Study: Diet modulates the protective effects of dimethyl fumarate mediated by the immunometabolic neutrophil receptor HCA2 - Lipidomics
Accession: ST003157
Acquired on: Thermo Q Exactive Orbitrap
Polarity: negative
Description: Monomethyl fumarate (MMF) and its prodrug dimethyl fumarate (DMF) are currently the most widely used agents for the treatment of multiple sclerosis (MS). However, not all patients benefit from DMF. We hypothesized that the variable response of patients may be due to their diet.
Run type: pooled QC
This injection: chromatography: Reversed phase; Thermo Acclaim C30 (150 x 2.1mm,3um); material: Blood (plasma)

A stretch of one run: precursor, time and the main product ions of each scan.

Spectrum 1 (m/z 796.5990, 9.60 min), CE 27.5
287.2865 100
241.2178 30
736.5740 5
466.2934 4

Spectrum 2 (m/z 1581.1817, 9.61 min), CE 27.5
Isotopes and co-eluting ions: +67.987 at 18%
305.2490 100
288.2929 86
241.2181 33
255.2336 29
769.5629 27
737.5870 26
738.5881 23
306.2527 22
768.5583 22
289.2956 22
279.2329 19
281.2486 8
1183.1047 8
1546.7671 8
1507.5514 7
676.5276 7
539.7988 7
341.6049 6
491.1366 6
326.0009 5
207.7992 5
179.3501 4
181.4836 4
128.6827 4
128.4780 4
117.8738 4
141.8944 4
133.0504 3

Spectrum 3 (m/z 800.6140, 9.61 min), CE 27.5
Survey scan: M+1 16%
289.2963 100
288.2928 70
290.2993 61
242.2215 39
241.2178 32
91.9728 29
291.3012 20
243.2238 17
91.9790 12
740.5974 12
738.1799 6
322.8889 6
662.4481 6
659.8575 5
367.2148 5

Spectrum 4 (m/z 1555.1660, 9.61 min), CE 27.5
279.2328 100
288.2924 65
489.0610 42
761.0681 40
625.2999 38
140.3682 22

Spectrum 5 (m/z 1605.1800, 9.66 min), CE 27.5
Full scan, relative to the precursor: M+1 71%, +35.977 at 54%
288.2931 100
329.2490 61
241.2183 38
737.5838 38
792.5563 35
255.2339 31
480.3123 18
285.2612 18
1028.8330 11
708.1015 11
343.2479 10
244.0016 9
224.0682 8
163.3670 7
116.9030 6

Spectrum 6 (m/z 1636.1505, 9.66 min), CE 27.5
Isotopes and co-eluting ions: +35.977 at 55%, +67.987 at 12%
305.2490 100
329.2483 88
255.2335 71
792.5546 44
768.5518 43
480.3079 24
285.2592 19
858.2188 11
1326.5094 10
279.2336 9
281.2476 9
740.3336 9
1112.8359 9
563.6469 8
445.2478 8
673.0071 8
363.0829 8
224.0682 8
301.2190 7
244.1099 7
215.8018 6
193.0834 6
280.6223 6
167.2004 5

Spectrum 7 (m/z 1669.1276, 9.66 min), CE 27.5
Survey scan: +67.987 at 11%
885.5518 100
886.5545 85
303.2328 49
283.2642 45
241.0128 40
419.2558 22
581.3115 19
284.2678 9
304.2365 9
223.0017 8
152.9967 8
297.0382 8
582.3142 6
420.2607 6
601.2777 5
599.3196 4
259.0232 4

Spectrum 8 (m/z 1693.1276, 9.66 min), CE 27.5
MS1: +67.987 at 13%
885.5512 100
886.5546 87
283.2646 45
303.2334 44
241.0124 40
419.2572 19
581.3094 18
223.0015 11
152.9964 10
304.2378 10
284.2689 9
582.3127 7
420.2610 6
297.0385 6
599.3243 6
303.2669 3
1479.2933 3
984.7492 3
600.3296 3

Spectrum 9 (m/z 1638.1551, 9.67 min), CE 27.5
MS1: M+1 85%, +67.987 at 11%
886.5540 100
885.5507 92
241.0121 45
283.2649 41
303.2329 40
305.2485 21
419.2569 21
581.3117 19
223.0023 11
284.2682 11
152.9966 10
582.3146 9
255.2327 9
304.2371 9
306.2525 7
297.0377 7
420.2585 7
329.2491 5
601.2782 5
1543.0975 5
904.7574 4
242.0160 4
279.2317 4
330.2516 4
773.6041 4
331.3148 3

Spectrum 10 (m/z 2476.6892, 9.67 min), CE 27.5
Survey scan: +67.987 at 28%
885.5502 100
303.2329 27
886.5505 26
283.2640 24
241.0129 19
581.3079 15
419.2581 12
733.5552 10
480.3574 8
1149.7892 8
420.8187 7
222.6654 7
302.2537 7
322.9337 6
198.0476 6
227.0148 6
218.2211 5
203.2745 5

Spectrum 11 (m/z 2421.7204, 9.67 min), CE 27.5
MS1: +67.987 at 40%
885.5500 100
283.2644 26
886.5560 26
303.2334 21
241.0122 21
581.3050 13
305.2490 13
419.2600 12
1959.0034 11
1687.3776 11
953.0153 10
988.4733 9
297.0406 8
544.3226 8
227.8843 8
222.8497 7
279.2326 6
232.1041 6
169.8271 5
189.4486 5

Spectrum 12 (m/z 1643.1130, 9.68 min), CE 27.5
885.5438 100
886.5522 81
303.2337 48
283.2642 47
241.0130 40
419.2586 39
1529.1167 21
831.1408 19
451.0703 17
284.9618 15
346.8279 15
141.1323 13
202.5724 12
139.9998 11
136.0723 11
183.0208 11
149.9922 10

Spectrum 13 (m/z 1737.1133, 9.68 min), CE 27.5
885.5518 100
283.2646 19
303.2336 17
241.0131 15
419.2549 11
581.3179 11
1590.2068 9
1657.2640 8
1308.2629 8
554.0757 7
388.7184 7
335.3349 6
212.9116 5
203.1240 5
153.2040 5

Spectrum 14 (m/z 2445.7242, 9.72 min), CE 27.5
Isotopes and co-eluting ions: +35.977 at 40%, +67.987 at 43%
885.5479 100
886.5640 47
305.2491 40
1766.4777 37
2133.8184 36
528.8000 34
410.9650 26
241.0129 25

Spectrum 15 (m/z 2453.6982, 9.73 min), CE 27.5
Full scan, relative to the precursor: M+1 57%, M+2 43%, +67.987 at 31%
885.5482 100
303.2319 32
886.5535 31
283.2639 31
1063.7185 17
2150.5320 16
241.0129 16
517.1501 13
416.8352 13
431.3873 11
430.0970 11
254.7888 11
210.1197 11
277.7074 10
172.7995 8

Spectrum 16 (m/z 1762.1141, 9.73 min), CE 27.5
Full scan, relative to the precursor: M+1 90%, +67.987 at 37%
885.5496 100
886.5524 50
303.2343 26
283.2636 18
1088.1835 17
241.0119 16
419.2585 15
471.4404 14
346.5537 14
152.9967 14
310.8771 12
122.5159 9
121.9379 8
146.6315 8
124.2047 7

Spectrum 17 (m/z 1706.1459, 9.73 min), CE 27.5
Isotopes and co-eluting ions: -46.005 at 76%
885.5549 100
241.0145 34
589.1884 26
303.2332 26
283.2649 25
456.2477 23
419.2640 22
259.1137 20
269.1284 18
236.5695 17
236.0467 17
174.1259 15
164.2962 15
132.7410 14
147.2261 13
125.9921 12

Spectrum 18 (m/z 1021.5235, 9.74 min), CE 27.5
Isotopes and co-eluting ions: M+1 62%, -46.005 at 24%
885.5568 100
91.9728 53
303.2332 37
241.0125 31
283.2631 30
91.9791 22
399.8642 14
403.2875 14
342.0684 14
346.1666 14
635.0037 14
71.0814 12

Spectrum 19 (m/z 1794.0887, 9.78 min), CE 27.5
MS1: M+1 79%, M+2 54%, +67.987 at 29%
885.5431 100
886.5635 43
283.2642 34
241.0109 34
1042.9609 27
581.2992 25
985.5153 25
1133.0056 25
1267.2091 25
419.2560 24
303.2324 24
339.0109 21
396.4939 20
227.4501 16
195.4974 16
249.1652 16
170.9233 14

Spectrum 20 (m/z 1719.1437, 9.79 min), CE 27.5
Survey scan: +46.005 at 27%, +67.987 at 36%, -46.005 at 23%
885.5548 100
886.5487 64
303.2330 32
283.2648 31
241.0125 29
419.2566 25
1717.2665 18
681.0285 17
337.4910 15
474.3096 15
203.2684 12
137.8571 11
159.9815 11
209.9691 11
148.2666 9
151.2506 9

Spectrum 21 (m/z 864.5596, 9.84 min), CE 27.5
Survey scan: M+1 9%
864.5591 100
280.2361 91
91.9772 89
283.2652 64
284.2672 56
152.9973 54
279.2328 51
281.2400 41
721.8312 34
255.0741 28
226.2828 25
128.9293 24

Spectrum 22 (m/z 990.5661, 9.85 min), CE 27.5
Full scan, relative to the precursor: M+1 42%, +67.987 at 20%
112.9871 100
91.9778 56
91.9716 30
481.3031 18
444.0892 18
964.3878 18
550.1364 17
477.0058 17
135.1090 15
90.0503 14

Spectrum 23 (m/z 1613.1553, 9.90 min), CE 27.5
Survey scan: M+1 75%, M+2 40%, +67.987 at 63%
305.2483 100
255.2333 49
279.2325 32
210.4335 22
224.9945 21
292.0096 21
152.2346 20

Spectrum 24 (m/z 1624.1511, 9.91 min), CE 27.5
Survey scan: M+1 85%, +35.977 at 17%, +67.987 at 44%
303.2327 100
305.2486 90
659.8599 59
283.4023 53
756.0153 51
218.1351 40
239.5171 39
232.8233 34
156.8344 31
166.0943 30

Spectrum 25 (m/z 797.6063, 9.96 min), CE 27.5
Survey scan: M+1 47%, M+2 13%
288.2927 100
241.2178 34
737.5830 5
466.2921 5
91.9732 3

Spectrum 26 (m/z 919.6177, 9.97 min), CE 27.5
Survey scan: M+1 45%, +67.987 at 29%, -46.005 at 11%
112.9872 100
91.9733 30
791.6071 27
190.7923 11
82.0058 9

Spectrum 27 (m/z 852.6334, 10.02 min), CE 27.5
329.2489 100
792.6118 79
255.2332 73
168.0442 66
303.2331 30
285.2599 24
78.9594 22
91.9771 15
301.2172 12
281.2480 10
283.2639 8
224.0699 8
480.3111 7
88.0722 6
259.2449 5
169.0481 5
356.4349 4
231.2112 4
458.9099 4
100.9645 4
289.8500 4
129.9694 4

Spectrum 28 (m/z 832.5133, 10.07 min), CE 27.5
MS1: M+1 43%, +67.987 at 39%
329.2476 100
255.2336 52
91.9781 29
285.2581 27
91.9722 22
452.2787 19
278.2502 13
673.7703 13
501.7206 12
219.2675 11

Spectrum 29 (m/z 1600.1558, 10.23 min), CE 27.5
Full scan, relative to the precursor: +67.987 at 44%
279.2330 100
305.2487 90
255.2339 35
756.5559 30
768.5585 30
757.5598 29
1083.5627 24
269.2489 23
303.2349 22
604.9730 21
783.9894 20
558.3174 20
280.2368 19
713.0603 18
306.2515 17
397.9286 15
251.1320 13
212.8371 12
117.7731 8

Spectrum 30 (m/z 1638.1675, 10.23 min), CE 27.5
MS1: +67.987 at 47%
305.2485 100
331.2663 86
255.2333 60
794.5731 38
1316.8793 19
1357.0730 19
653.3116 17
505.4277 17
190.0767 14
193.5344 14
145.6241 13
201.4692 13
260.8557 12
216.6248 12
128.5270 12
174.8332 12
171.3374 12
119.0375 11
128.7594 11
113.7919 8
